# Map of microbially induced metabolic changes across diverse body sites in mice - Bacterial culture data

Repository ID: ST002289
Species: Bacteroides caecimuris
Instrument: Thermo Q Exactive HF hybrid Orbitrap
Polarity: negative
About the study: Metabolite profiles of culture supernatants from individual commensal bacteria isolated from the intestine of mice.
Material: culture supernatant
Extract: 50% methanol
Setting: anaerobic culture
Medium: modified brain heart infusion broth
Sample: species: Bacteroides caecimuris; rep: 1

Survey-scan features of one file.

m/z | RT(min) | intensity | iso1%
91.003 | 8.03 | 4.7e5 | -
301.150 | 8.03 | 2.6e5 | 11
74.024 | 8.03 | 2.3e5 | -
728.342 | 8.03 | 1.3e5 | 37
387.112 | 8.05 | 4.6e6 | 15
203.103 | 8.05 | 3.9e5 | 8
88.040 | 8.05 | 2.9e5 | 2
455.100 | 8.05 | 2.4e5 | 13
650.385 | 8.06 | 3.6e5 | 30
217.118 | 8.07 | 1.3e6 | 10
91.003 | 8.08 | 4.5e5 | -
440.249 | 8.08 | 2.9e5 | 19
342.165 | 8.09 | 2.2e5 | 14
316.150 | 8.09 | 1.6e5 | 11
245.113 | 8.11 | 1.1e6 | 11
318.165 | 8.11 | 7.7e5 | 15
173.092 | 8.11 | 3.3e5 | 7
369.212 | 8.11 | 1.3e5 | 17
506.234 | 8.12 | 5.5e5 | -
583.307 | 8.12 | 1.3e5 | -
88.040 | 8.13 | 2.3e5 | -
130.062 | 8.13 | 1.7e5 | -
258.145 | 8.15 | 6.5e5 | 11
244.129 | 8.16 | 6.5e5 | 12
104.035 | 8.18 | 3.7e6 | 3
172.022 | 8.18 | 6.5e5 | 4
231.059 | 8.18 | 6.0e5 | -
185.092 | 8.18 | 2.5e5 | 7
74.024 | 8.18 | 1.9e5 | -
245.113 | 8.20 | 5.2e5 | 9
342.165 | 8.20 | 2.6e5 | 16
442.229 | 8.20 | 2.1e5 | 22
355.197 | 8.20 | 1.5e5 | 16
145.061 | 8.21 | 1.0e6 | 5
159.077 | 8.21 | 3.1e5 | -
231.097 | 8.21 | 1.4e5 | 9
304.150 | 8.21 | 1.4e5 | 12
203.103 | 8.22 | 8.4e5 | 8
215.103 | 8.22 | 2.6e5 | 9
91.003 | 8.23 | 4.5e5 | -
301.150 | 8.23 | 2.2e5 | -
160.841 | 8.26 | 1.9e5 | -
162.838 | 8.26 | 1.8e5 | -
672.334 | 8.26 | 1.8e5 | 37
655.255 | 8.26 | 1.4e5 | 26
364.197 | 8.28 | 2.9e5 | 20
495.255 | 8.28 | 2.7e5 | 24
260.124 | 8.28 | 2.2e5 | -
230.113 | 8.28 | 1.7e5 | -
99.925 | 8.28 | 1.7e5 | -
116.928 | 8.28 | 1.7e5 | -
190.928 | 8.30 | 7.9e5 | 2
146.938 | 8.30 | 5.7e5 | 2
626.295 | 8.30 | 3.1e5 | 30
164.038 | 8.30 | 2.1e5 | -
170.870 | 8.30 | 1.4e5 | -
189.087 | 8.31 | 6.9e5 | 6
345.176 | 8.31 | 1.8e5 | -
146.045 | 8.32 | 1.9e7 | 5
128.035 | 8.32 | 1.2e6 | 5
102.056 | 8.32 | 9.3e5 | 5
243.097 | 8.32 | 6.4e5 | 10
231.930 | 8.32 | 5.6e5 | 4
214.032 | 8.32 | 4.6e5 | 5
374.155 | 8.32 | 2.3e5 | 15
168.027 | 8.32 | 1.9e5 | -
331.161 | 8.32 | 1.4e5 | 15
187.941 | 8.32 | 1.3e5 | -
219.097 | 8.33 | 1.6e6 | 8
145.061 | 8.34 | 3.2e5 | -
201.087 | 8.36 | 1.6e5 | -
265.093 | 8.37 | 2.9e5 | -
217.082 | 8.38 | 5.0e5 | 8
580.307 | 8.38 | 2.9e5 | -
175.072 | 8.39 | 3.8e5 | 5
267.145 | 8.39 | 1.6e5 | -
214.048 | 8.41 | 5.9e5 | -
91.003 | 8.41 | 4.4e5 | -
242.113 | 8.41 | 4.1e5 | 10
247.092 | 8.41 | 4.0e5 | 9
205.082 | 8.42 | 2.9e5 | 7
246.108 | 8.42 | 1.8e5 | -
256.129 | 8.45 | 7.9e5 | 12
228.098 | 8.45 | 3.9e5 | 10
359.155 | 8.45 | 1.7e5 | 15
364.197 | 8.46 | 1.2e6 | 18
203.066 | 8.46 | 1.9e5 | -
216.098 | 8.46 | 1.6e5 | -
227.114 | 8.47 | 5.0e5 | 9
233.077 | 8.47 | 2.8e5 | 8
267.145 | 8.48 | 4.3e5 | 12
161.056 | 8.48 | 1.6e5 | -
275.087 | 8.50 | 2.4e5 | -
338.182 | 8.50 | 1.8e5 | 15
232.093 | 8.51 | 3.7e5 | 8
317.145 | 8.51 | 3.0e5 | 11
116.920 | 8.51 | 2.1e5 | -
286.187 | 8.51 | 1.9e5 | 11
118.924 | 8.51 | 1.8e5 | -
219.061 | 8.51 | 1.5e5 | -
132.030 | 8.52 | 1.7e6 | 5
258.181 | 8.52 | 6.1e5 | 11
91.003 | 8.52 | 4.6e5 | -
302.099 | 8.52 | 2.2e5 | -
88.040 | 8.52 | 1.3e5 | -
134.894 | 8.53 | 1.9e5 | -
285.101 | 8.53 | 1.8e5 | -
474.182 | 8.53 | 1.6e5 | 20
261.071 | 8.53 | 1.4e5 | -
523.322 | 8.53 | 1.4e5 | 27
171.006 | 8.55 | 9.3e5 | 3
274.103 | 8.55 | 2.4e5 | -
334.124 | 8.55 | 1.5e5 | -
154.061 | 8.57 | 4.2e6 | 6
253.129 | 8.57 | 2.0e5 | -
173.103 | 8.58 | 1.6e7 | 6
131.082 | 8.58 | 1.4e6 | 4
202.928 | 8.58 | 5.4e5 | 3
241.091 | 8.58 | 3.8e5 | 8
174.101 | 8.58 | 2.2e5 | -
158.938 | 8.58 | 2.1e5 | -
219.109 | 8.58 | 1.5e5 | -
156.077 | 8.58 | 1.5e5 | -
244.165 | 8.61 | 8.0e5 | 12
319.124 | 8.61 | 2.7e5 | -
483.291 | 8.61 | 1.8e5 | -
387.223 | 8.61 | 1.3e5 | 15
145.098 | 8.62 | 5.2e6 | -
251.114 | 8.62 | 1.3e6 | 12
255.109 | 8.62 | 1.9e5 | 9
119.034 | 8.62 | 1.8e5 | 4
345.213 | 8.62 | 1.6e5 | 15
213.085 | 8.62 | 1.6e5 | -
245.022 | 8.62 | 1.4e5 | -
225.098 | 8.63 | 1.0e6 | 8
300.040 | 8.63 | 2.3e5 | 10
242.150 | 8.63 | 2.2e5 | 11
264.145 | 8.63 | 1.8e5 | -
480.193 | 8.63 | 1.4e5 | -
331.197 | 8.63 | 1.3e5 | 13
171.946 | 8.66 | 3.1e5 | -
216.134 | 8.67 | 3.3e5 | 10
241.093 | 8.67 | 2.5e5 | -
313.187 | 8.67 | 2.0e5 | 13
91.003 | 8.68 | 4.5e5 | -
246.145 | 8.68 | 2.5e5 | 9
307.150 | 8.68 | 1.4e5 | 11
100.933 | 8.69 | 2.9e6 | -
115.920 | 8.69 | 2.7e6 | -
158.978 | 8.69 | 2.0e6 | 3
144.923 | 8.69 | 1.5e6 | 1
99.925 | 8.69 | 5.1e5 | -
101.933 | 8.69 | 3.1e5 | 4
116.920 | 8.69 | 2.9e5 | -
173.925 | 8.69 | 2.6e5 | 2
159.979 | 8.69 | 2.6e5 | 11
130.983 | 8.69 | 2.4e5 | 9
145.923 | 8.69 | 1.7e5 | 7
98.939 | 8.69 | 1.6e5 | -
202.119 | 8.69 | 1.5e5 | -
113.926 | 8.69 | 1.4e5 | -
232.129 | 8.71 | 1.5e5 | 7
274.139 | 8.72 | 4.0e5 | -
231.930 | 8.76 | 1.7e6 | 4
187.941 | 8.76 | 4.1e5 | 2
232.931 | 8.76 | 1.9e5 | 14
96.969 | 8.77 | 1.1e7 | 0
78.959 | 8.77 | 4.0e6 | -
196.894 | 8.77 | 2.3e6 | 0
194.945 | 8.77 | 8.8e5 | -
91.003 | 8.77 | 4.9e5 | -
176.935 | 8.77 | 3.9e5 | -
197.894 | 8.77 | 2.5e5 | 10
164.956 | 8.77 | 2.3e5 | -
191.019 | 8.77 | 2.0e5 | 6
119.034 | 8.77 | 1.8e5 | 4
178.883 | 8.77 | 1.6e5 | -
142.974 | 8.77 | 1.3e5 | -
226.926 | 8.78 | 3.0e5 | 2
174.955 | 8.79 | 3.6e6 | 3
126.904 | 8.79 | 5.6e5 | -
179.055 | 8.79 | 3.1e5 | 5
146.960 | 8.79 | 1.5e5 | -
194.905 | 8.80 | 1.6e5 | -
116.928 | 8.83 | 8.4e5 | -
171.946 | 8.94 | 1.7e5 | 3
91.003 | 8.99 | 5.1e5 | -
100.933 | 9.04 | 3.3e6 | -
116.920 | 9.04 | 3.4e5 | -
113.926 | 9.04 | 1.6e5 | -
101.933 | 9.05 | 3.6e5 | -
91.003 | 9.07 | 5.4e5 | -
145.923 | 9.16 | 2.2e5 | -
115.920 | 9.17 | 3.0e6 | 0
99.925 | 9.18 | 6.2e5 | 11
98.939 | 9.18 | 1.8e5 | 2
118.924 | 9.26 | 1.4e5 | -
157.900 | 9.32 | 1.3e5 | -
96.960 | 10.90 | 1.6e5 | -
